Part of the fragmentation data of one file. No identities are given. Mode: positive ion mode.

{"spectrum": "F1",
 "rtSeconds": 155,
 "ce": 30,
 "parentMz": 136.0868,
 "peak_list": [[94.0399, 31], [119.0351, 66], [136.0870, 100]]}

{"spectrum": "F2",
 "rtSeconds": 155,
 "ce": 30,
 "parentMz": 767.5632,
 "peak_list": [[229.1058, 17], [229.1088, 17], [229.1252, 39], [229.1346, 47], [229.1472, 30], [578.5223, 100]]}

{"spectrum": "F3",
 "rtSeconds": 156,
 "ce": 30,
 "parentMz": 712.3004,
 "peak_list": [[136.0618, 100], [229.1353, 36], [298.0966, 63]]}

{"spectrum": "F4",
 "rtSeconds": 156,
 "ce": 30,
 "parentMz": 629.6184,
 "peak_list": [[229.1097, 24], [229.1344, 69], [256.2631, 100], [284.2943, 71], [312.3261, 25], [629.6185, 64]]}

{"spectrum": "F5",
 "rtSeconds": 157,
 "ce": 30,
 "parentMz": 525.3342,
 "peak_list": [[89.0596, 5], [112.0995, 7], [221.0955, 8], [229.1211, 21], [229.1267, 28], [229.1374, 25], [229.1498, 7], [239.1059, 26], [508.4288, 8], [525.3335, 100]]}

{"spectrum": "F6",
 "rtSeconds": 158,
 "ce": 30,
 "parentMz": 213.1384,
 "peak_list": [[105.0698, 100], [213.1385, 57]]}

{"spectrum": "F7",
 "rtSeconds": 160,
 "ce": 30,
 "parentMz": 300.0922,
 "peak_list": [[63.0064, 7], [77.0220, 3], [97.0283, 2], [136.0617, 100], [137.0588, 2], [137.0652, 8], [138.0686, 2], [147.0276, 3], [300.0916, 31]]}

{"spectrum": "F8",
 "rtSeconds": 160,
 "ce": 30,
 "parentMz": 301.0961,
 "peak_list": [[61.0106, 2], [63.0064, 13], [64.0098, 3], [77.0220, 6], [97.0283, 3], [98.0316, 2], [136.0618, 100], [137.0587, 26], [137.0650, 76], [138.0620, 2], [138.0684, 2], [147.0274, 3], [148.0308, 3], [165.0379, 3], [166.0413, 2], [229.1183, 2], [229.1220, 7], [229.1265, 6], [229.1298, 14], [229.1341, 12], [229.1383, 7], [301.0953, 61]]}

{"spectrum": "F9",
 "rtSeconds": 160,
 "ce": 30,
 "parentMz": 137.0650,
 "peak_list": [[95.0854, 2], [96.0557, 2], [137.0653, 100]]}

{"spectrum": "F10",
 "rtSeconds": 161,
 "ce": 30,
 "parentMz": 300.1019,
 "peak_list": [[63.0064, 6], [77.0220, 3], [136.0618, 100], [137.0588, 2], [137.0652, 7], [138.0686, 2], [165.0381, 2], [229.1331, 3]]}

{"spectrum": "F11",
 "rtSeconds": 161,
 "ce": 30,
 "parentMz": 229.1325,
 "peak_list": [[229.1227, 100], [229.2269, 48]]}

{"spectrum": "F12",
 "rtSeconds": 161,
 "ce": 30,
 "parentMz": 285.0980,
 "peak_list": [[57.0698, 6], [58.0651, 3], [71.0855, 4], [85.1010, 2], [86.0963, 3], [95.0854, 3], [109.1009, 2], [183.1742, 4], [214.0974, 2], [240.2321, 100], [285.0981, 8]]}

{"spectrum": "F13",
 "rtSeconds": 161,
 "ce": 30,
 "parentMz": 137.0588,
 "peak_list": [[95.0854, 7], [96.0557, 5], [137.0589, 100]]}

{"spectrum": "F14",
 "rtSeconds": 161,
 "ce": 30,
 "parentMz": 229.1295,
 "peak_list": [[184.1698, 100]]}

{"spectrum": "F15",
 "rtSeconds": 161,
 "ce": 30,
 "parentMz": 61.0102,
 "peak_list": [[42.0338, 21], [44.0131, 100], [44.0212, 15]]}

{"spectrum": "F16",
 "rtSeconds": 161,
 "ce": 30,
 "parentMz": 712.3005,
 "peak_list": [[136.0618, 100], [229.1137, 14], [229.1299, 75], [298.0967, 66]]}

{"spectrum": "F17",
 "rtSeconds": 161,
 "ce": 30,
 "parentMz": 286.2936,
 "peak_list": [[229.1227, 64], [229.1388, 44], [240.2322, 10], [241.2359, 79], [286.2931, 100]]}

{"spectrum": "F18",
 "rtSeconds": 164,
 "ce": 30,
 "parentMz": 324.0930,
 "peak_list": [[61.0106, 60], [69.0335, 4], [75.0263, 8], [103.0211, 17], [113.0404, 7], [136.0618, 10], [141.0354, 5], [143.0330, 2], [161.0439, 6], [189.0387, 92], [229.1181, 5], [229.1207, 12], [229.1230, 26], [229.1266, 29], [229.1299, 36], [229.1369, 19], [229.1400, 14], [229.1429, 5], [238.0761, 3], [324.0931, 100]]}

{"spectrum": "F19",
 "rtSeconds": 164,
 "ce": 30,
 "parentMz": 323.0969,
 "peak_list": [[61.0106, 78], [103.0213, 13], [136.0618, 18], [188.0424, 88], [229.1218, 76], [229.1383, 71], [323.0967, 100]]}

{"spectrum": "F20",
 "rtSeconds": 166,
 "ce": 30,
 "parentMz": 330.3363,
 "peak_list": [[88.0755, 9], [229.1301, 24], [330.3363, 100]]}

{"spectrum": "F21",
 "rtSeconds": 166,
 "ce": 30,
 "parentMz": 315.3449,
 "peak_list": [[62.0600, 6], [229.1207, 15], [229.1298, 17], [229.1369, 24], [315.3450, 100]]}

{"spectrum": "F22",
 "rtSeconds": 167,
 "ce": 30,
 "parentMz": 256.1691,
 "peak_list": [[229.1358, 100]]}

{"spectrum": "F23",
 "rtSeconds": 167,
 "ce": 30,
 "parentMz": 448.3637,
 "peak_list": [[88.0756, 61], [186.1854, 70], [229.1147, 60], [229.1374, 100], [230.2114, 46], [306.2268, 41], [448.3659, 97]]}

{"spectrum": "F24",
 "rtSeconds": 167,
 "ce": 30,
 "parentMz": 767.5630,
 "peak_list": [[229.1210, 46], [229.1356, 88], [578.5217, 100]]}

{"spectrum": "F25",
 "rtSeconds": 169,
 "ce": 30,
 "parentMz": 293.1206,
 "peak_list": [[101.0403, 44], [145.0476, 31], [157.0667, 21], [229.1264, 100]]}

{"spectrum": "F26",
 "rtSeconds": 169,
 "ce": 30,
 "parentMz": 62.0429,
 "peak_list": [[42.0338, 3], [44.0131, 3], [44.0494, 7], [45.0164, 7], [62.0430, 100]]}

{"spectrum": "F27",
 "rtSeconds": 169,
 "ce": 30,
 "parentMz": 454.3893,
 "peak_list": [[85.0283, 91], [229.1192, 19], [229.1355, 55], [454.3890, 100]]}

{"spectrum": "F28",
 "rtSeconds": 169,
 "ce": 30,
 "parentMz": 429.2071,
 "peak_list": [[144.0809, 83], [229.1155, 15], [229.1255, 26], [229.1333, 53], [286.1339, 56], [429.2070, 100]]}

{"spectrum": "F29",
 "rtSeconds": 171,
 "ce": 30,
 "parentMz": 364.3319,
 "peak_list": [[151.0963, 12], [229.1327, 26], [302.2947, 25], [364.3323, 100]]}

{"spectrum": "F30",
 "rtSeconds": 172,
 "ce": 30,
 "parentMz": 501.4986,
 "peak_list": [[228.2317, 36], [229.1298, 100], [256.2631, 39], [501.4973, 19]]}
